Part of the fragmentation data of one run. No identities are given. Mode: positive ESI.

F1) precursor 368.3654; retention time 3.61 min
59.0630; 100 / 59.0883; 5 / 83.0864; 6 / 183.1015; 18 / 368.3635; 50

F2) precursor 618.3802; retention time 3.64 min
88.0727; 4 / 88.1127; 69 / 228.2676; 9 / 279.1563; 7 / 413.2738; 3 / 444.7536; 12 / 499.3194; 3 / 558.2365; 3 / 559.1660; 32 / 618.3882; 100

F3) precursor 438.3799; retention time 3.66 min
71.0901; 4 / 89.0599; 7 / 133.0874; 9 / 133.0988; 3 / 151.0964; 3 / 173.0422; 16 / 239.1469; 59 / 239.1676; 4 / 285.1714; 9 / 397.2874; 71 / 403.3725; 8 / 415.3167; 9 / 421.3482; 20 / 421.3710; 29 / 438.3800; 100

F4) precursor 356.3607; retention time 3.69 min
59.0626; 100 / 161.0918; 6 / 253.1447; 5 / 256.9657; 8 / 298.3018; 25 / 339.3293; 14

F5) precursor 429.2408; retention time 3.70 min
59.0769; 2 / 165.0912; 11 / 368.9749; 4 / 429.2404; 100

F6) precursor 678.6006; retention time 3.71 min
320.2953; 13 / 381.2971; 86 / 556.2436; 5 / 617.1885; 12 / 618.1835; 100 / 618.4375; 12 / 618.4661; 7 / 661.3593; 4 / 678.5999; 25

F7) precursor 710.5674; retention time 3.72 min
413.2684; 100 / 710.5607; 23

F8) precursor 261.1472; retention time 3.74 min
98.9769; 100 / 99.9790; 23 / 102.1358; 4 / 116.9861; 7 / 117.9939; 9 / 140.0020; 31 / 141.0059; 21 / 158.9970; 35 / 159.0173; 8 / 159.0338; 21 / 160.0039; 19 / 160.0373; 7 / 177.0477; 8 / 200.0254; 15 / 201.0572; 18 / 218.9830; 9 / 219.0530; 6 / 220.0600; 9 / 261.1471; 12

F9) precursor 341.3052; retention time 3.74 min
57.0717; 29 / 95.0846; 37 / 97.1024; 19 / 98.9750; 56 / 111.1125; 40 / 152.0546; 70 / 152.0650; 70 / 165.0697; 73 / 166.0831; 73 / 167.0859; 49 / 172.9487; 50 / 175.0132; 100 / 185.1304; 26 / 228.0952; 57 / 229.0414; 86 / 285.2808; 96

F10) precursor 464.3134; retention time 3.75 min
74.0970; 29 / 97.1031; 5 / 165.0934; 9 / 171.1359; 8 / 181.0257; 15 / 359.0388; 9 / 423.2960; 7 / 423.3277; 47 / 429.0925; 5 / 429.3726; 7 / 441.3288; 10 / 446.3657; 10 / 447.2905; 100

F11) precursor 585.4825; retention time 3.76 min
59.0639; 71 / 195.0368; 18 / 195.0624; 18 / 195.1442; 9 / 437.2452; 41 / 585.4780; 100

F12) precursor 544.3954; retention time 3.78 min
155.1422; 6 / 327.2525; 9 / 355.2827; 100 / 383.3134; 62

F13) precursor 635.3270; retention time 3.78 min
163.1076; 4 / 219.1730; 4 / 241.1946; 6 / 271.1991; 2 / 297.1243; 2 / 335.1755; 2 / 353.1882; 2 / 361.0963; 4 / 361.1191; 4 / 411.0702; 2 / 417.1545; 3 / 467.1385; 5 / 523.1937; 12 / 523.2166; 7 / 575.1690; 3 / 579.2593; 42 / 635.3249; 100

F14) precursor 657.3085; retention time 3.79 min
317.1716; 2 / 355.2818; 3 / 481.2338; 3 / 555.1220; 10 / 597.3753; 3 / 597.4167; 6 / 616.1796; 12 / 657.3066; 100

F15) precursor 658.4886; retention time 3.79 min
177.0901; 29 / 459.2631; 4 / 598.3657; 2 / 598.4161; 6 / 617.1741; 3 / 658.4874; 100

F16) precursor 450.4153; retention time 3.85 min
59.0625; 100 / 60.0647; 11 / 341.0515; 6 / 347.3159; 17 / 415.3557; 17 / 433.3851; 18 / 450.4145; 11

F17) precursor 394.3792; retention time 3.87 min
59.0620; 100 / 133.0847; 4 / 149.0227; 17 / 150.0256; 22 / 151.0283; 18 / 169.0431; 6 / 195.1216; 9 / 377.3314; 16

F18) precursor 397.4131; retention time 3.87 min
59.0632; 36 / 59.0739; 17 / 88.1120; 100 / 98.9741; 15 / 155.0297; 62 / 165.0850; 19 / 173.0390; 81 / 256.9598; 6 / 285.1620; 34 / 397.4162; 66

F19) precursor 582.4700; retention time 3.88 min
88.1130; 16 / 203.1050; 2 / 391.2968; 7 / 582.4688; 100

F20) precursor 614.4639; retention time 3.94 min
133.0659; 4 / 177.0910; 38 / 245.2248; 2 / 281.2478; 5 / 299.2561; 3 / 317.2646; 3 / 415.2307; 6 / 597.5009; 3 / 614.4625; 100

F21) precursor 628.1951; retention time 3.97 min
223.0623; 23 / 266.9979; 13 / 281.0497; 17 / 297.0815; 8 / 341.0166; 15 / 355.0688; 94 / 371.1003; 100 / 429.0885; 14 / 445.1189; 27 / 593.1567; 6 / 611.1673; 5 / 628.1918; 54

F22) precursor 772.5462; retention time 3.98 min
184.0723; 21 / 413.2675; 8 / 414.2674; 7 / 754.5343; 74 / 772.5449; 100

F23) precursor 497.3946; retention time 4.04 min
59.0626; 30 / 89.0598; 4 / 104.1201; 3 / 184.0719; 8 / 393.2227; 3 / 413.2625; 2 / 414.2803; 3 / 415.2748; 8 / 453.2455; 2 / 479.3167; 7 / 497.3910; 100

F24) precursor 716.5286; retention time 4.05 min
133.0649; 3 / 167.0347; 1 / 177.0907; 22 / 279.1583; 1 / 326.3399; 3 / 391.2826; 6 / 503.2938; 5 / 614.1790; 1 / 656.4363; 1 / 675.2628; 1 / 714.2377; 1 / 716.5283; 100

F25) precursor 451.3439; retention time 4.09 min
59.0628; 100 / 60.0655; 26 / 60.0832; 7 / 433.3701; 4 / 451.3452; 82

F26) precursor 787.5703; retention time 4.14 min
285.1646; 10 / 397.2934; 85 / 414.2619; 4 / 414.2782; 4 / 415.3029; 22 / 769.5378; 4 / 787.5612; 100

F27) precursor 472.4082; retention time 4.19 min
59.0628; 14 / 102.1282; 6 / 301.1420; 5 / 409.4055; 4 / 413.2656; 100 / 414.2699; 21 / 472.4103; 35

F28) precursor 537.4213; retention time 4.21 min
59.0627; 26 / 214.9555; 1 / 281.0491; 2 / 282.0504; 3 / 327.9692; 1 / 333.2672; 1 / 337.2041; 2 / 355.2266; 2 / 372.9466; 2 / 385.2979; 1 / 416.9195; 2 / 419.3393; 1 / 432.9786; 2 / 435.2805; 1 / 451.2805; 1 / 477.3237; 11 / 478.1071; 2 / 495.3392; 1 / 504.0987; 5 / 520.1400; 1 / 520.4214; 2 / 537.4268; 100

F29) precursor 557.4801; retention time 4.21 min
59.0628; 98 / 59.0757; 15 / 167.0773; 30 / 167.0897; 11 / 167.1180; 9 / 167.1618; 9 / 256.9580; 11 / 393.3046; 9 / 413.2679; 55 / 415.2670; 18 / 419.4326; 27 / 437.4352; 100 / 453.1307; 9 / 465.4354; 34 / 496.9518; 42 / 521.4168; 20 / 521.4635; 15 / 522.4122; 20 / 539.4556; 41 / 539.4855; 54 / 540.4291; 57 / 557.4832; 72

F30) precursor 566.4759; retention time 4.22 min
88.1132; 33 / 121.0990; 5 / 145.0438; 7 / 149.0198; 5 / 176.1250; 11 / 215.1779; 6 / 219.1743; 7 / 251.1911; 5 / 369.3500; 100 / 391.2800; 6 / 393.3003; 8 / 506.3195; 7 / 513.4614; 7 / 531.4331; 5 / 549.3486; 7 / 566.4750; 83

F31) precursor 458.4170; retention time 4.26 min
88.1138; 100 / 353.9867; 7 / 357.2771; 18 / 398.2885; 48 / 400.3909; 6 / 416.3117; 29 / 417.2798; 25 / 423.4095; 10 / 458.4165; 36

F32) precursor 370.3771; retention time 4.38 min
59.0635; 100 / 88.1158; 6 / 311.2893; 4 / 312.3312; 19 / 317.3244; 4 / 335.2318; 4 / 335.3200; 4 / 352.3129; 4 / 353.2169; 6 / 353.3493; 22 / 370.3826; 70

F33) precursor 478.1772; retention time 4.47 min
88.1130; 7 / 207.0322; 14 / 221.0832; 20 / 223.0636; 27 / 225.0429; 7 / 239.0944; 4 / 266.9984; 24 / 268.9795; 4 / 281.0509; 68 / 285.0084; 4 / 297.0831; 31 / 299.0614; 11 / 355.0698; 74 / 371.1016; 100 / 461.1453; 4 / 478.1790; 25

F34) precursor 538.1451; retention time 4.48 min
207.0320; 31 / 209.0136; 6 / 223.0624; 100 / 225.0425; 21 / 281.0506; 94 / 297.0852; 12 / 299.0625; 35 / 326.9681; 5 / 415.0780; 5 / 503.1053; 11 / 521.1232; 28 / 538.1431; 27

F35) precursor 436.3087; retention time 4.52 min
374.2753; 9 / 376.2898; 56 / 377.2764; 2 / 394.3040; 20 / 436.3096; 100

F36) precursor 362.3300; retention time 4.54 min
57.0723; 6 / 127.1116; 8 / 145.1222; 3 / 201.1491; 42 / 327.2528; 62 / 345.2646; 4 / 362.3304; 100

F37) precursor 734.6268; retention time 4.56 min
285.1667; 8 / 396.3953; 9 / 397.2922; 100 / 397.3958; 7 / 415.3036; 31 / 734.6252; 70

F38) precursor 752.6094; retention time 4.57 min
413.2639; 48 / 414.2695; 100 / 415.2722; 57

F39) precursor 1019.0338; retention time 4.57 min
343.3492; 4 / 344.3490; 100 / 681.6820; 96

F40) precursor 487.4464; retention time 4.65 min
59.0628; 38 / 97.0773; 45 / 445.0327; 14 / 469.3766; 100 / 487.4532; 73

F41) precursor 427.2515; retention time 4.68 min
164.9836; 8 / 179.0021; 24 / 180.9808; 6 / 194.9955; 13 / 196.9754; 4 / 198.9905; 1 / 210.9861; 3 / 213.0040; 4 / 220.9829; 1 / 247.0613; 13 / 261.0711; 8 / 262.9854; 1 / 263.0605; 6 / 265.0711; 1 / 279.0833; 2 / 341.0343; 3 / 427.2504; 100

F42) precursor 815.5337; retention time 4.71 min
184.0723; 6 / 194.1152; 7 / 195.0318; 4 / 195.0387; 4 / 195.0646; 5 / 195.0915; 8 / 195.1230; 4 / 195.1539; 6 / 219.1732; 36 / 334.1783; 10 / 362.1627; 12 / 552.3410; 6 / 622.3248; 6 / 639.3393; 4 / 643.2881; 52 / 719.2638; 7 / 719.2975; 19 / 738.2463; 11 / 755.2958; 5 / 797.5914; 7 / 798.5084; 27 / 815.5281; 100

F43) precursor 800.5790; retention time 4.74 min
184.0729; 22 / 782.5671; 100 / 800.5756; 64

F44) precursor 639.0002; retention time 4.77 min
223.0531; 15 / 271.2073; 10 / 279.1160; 14 / 335.1793; 15 / 397.0621; 5 / 453.1257; 24 / 509.1874; 72 / 565.2496; 47 / 621.3105; 100 / 622.3190; 15

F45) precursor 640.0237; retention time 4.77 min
223.0517; 6 / 279.1150; 4 / 453.1233; 5 / 454.1273; 8 / 509.1864; 11 / 510.1898; 33 / 566.2522; 25 / 622.3157; 100 / 623.3203; 11

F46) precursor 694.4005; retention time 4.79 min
74.0983; 12 / 184.0734; 3 / 335.1779; 3 / 509.1832; 2 / 565.2501; 4 / 579.5332; 46 / 621.3122; 26 / 694.3997; 100

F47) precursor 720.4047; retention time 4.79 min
100.1128; 11 / 184.0718; 17 / 185.0745; 4 / 465.3516; 1 / 466.3493; 2 / 481.0905; 1 / 604.2034; 2 / 621.3112; 13 / 660.2677; 3 / 698.2878; 2 / 701.5574; 2 / 720.4131; 100

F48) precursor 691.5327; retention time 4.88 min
184.0729; 31 / 673.5323; 1 / 691.5392; 100

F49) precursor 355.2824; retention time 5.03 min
57.0714; 7 / 67.0581; 4 / 88.0791; 4 / 127.1116; 4 / 155.1398; 7 / 284.2936; 13 / 285.2983; 64 / 313.3298; 6 / 321.3005; 4 / 338.3423; 3 / 355.2852; 100

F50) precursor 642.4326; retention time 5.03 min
105.0698; 13 / 129.0522; 4 / 239.2356; 4 / 385.2973; 12 / 505.3466; 13 / 625.3208; 11 / 625.4173; 100 / 642.4302; 40

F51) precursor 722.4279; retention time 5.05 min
102.1283; 20 / 173.1588; 2 / 184.0725; 51 / 413.2533; 4 / 663.4028; 6 / 675.5438; 5 / 698.5168; 6 / 701.5234; 11 / 705.4983; 2 / 720.2054; 2 / 722.4312; 100

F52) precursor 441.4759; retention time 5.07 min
59.0629; 11 / 88.1140; 100 / 383.3208; 34 / 412.2787; 29 / 441.4776; 70

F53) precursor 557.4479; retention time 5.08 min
59.0630; 32 / 557.4516; 100

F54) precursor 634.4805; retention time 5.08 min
104.1067; 2 / 184.0742; 11 / 557.4018; 2 / 616.4621; 5 / 616.4794; 5 / 617.1716; 12 / 617.3842; 1 / 634.4794; 100

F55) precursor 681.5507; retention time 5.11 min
468.4691; 2 / 474.4703; 2 / 492.4864; 3 / 498.4860; 19 / 621.3106; 4 / 622.4772; 28 / 681.5508; 100

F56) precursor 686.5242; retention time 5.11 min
184.0747; 46 / 205.0775; 6 / 514.4558; 23 / 514.4848; 5 / 638.4469; 39 / 638.4876; 8 / 645.3038; 12 / 669.4970; 7 / 675.5438; 100 / 686.5162; 4 / 686.5344; 18

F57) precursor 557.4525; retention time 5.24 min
59.0633; 43 / 167.0798; 3 / 315.1200; 4 / 413.2713; 5 / 496.9474; 7 / 499.3477; 4 / 557.4493; 100

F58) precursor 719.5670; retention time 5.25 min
184.0732; 35 / 219.1743; 33 / 496.2817; 2 / 646.3885; 2 / 702.4487; 27 / 719.5693; 100

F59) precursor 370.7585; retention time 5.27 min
83.0872; 2 / 118.9186; 10 / 136.9335; 7 / 162.9476; 40 / 163.9492; 3 / 180.9580; 6 / 184.0786; 5 / 222.0260; 4 / 222.0407; 4 / 234.1240; 3 / 240.0282; 7 / 262.2529; 21 / 263.2591; 12 / 264.2608; 3 / 353.3407; 15 / 361.2518; 11 / 361.7554; 3 / 361.7688; 2 / 370.7623; 100

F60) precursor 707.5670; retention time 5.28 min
494.4954; 2 / 518.4930; 2 / 524.5027; 12 / 648.4921; 27 / 707.5668; 100

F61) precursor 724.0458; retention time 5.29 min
540.4754; 80 / 664.4667; 100 / 665.4736; 10

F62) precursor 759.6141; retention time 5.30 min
184.0731; 29 / 701.5590; 100 / 759.6052; 14

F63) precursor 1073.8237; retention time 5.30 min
664.4598; 12 / 707.5554; 18 / 707.5797; 6 / 723.5403; 100 / 724.5489; 6 / 1073.8162; 82

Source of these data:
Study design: Human vitreous was collected during surgery from patients with different eye diseases and profiled for amino acids and lipids. The design compares diagnosis groups: epiretinal membrane, proliferative diabetic retinopathy and retinal detachment. No treatments were applied.
Sample: run type: pooled QC; method: positive mode
Data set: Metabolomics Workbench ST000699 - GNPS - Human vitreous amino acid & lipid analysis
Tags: Metabolomics Workbench, ST000699, MS analysis
Repository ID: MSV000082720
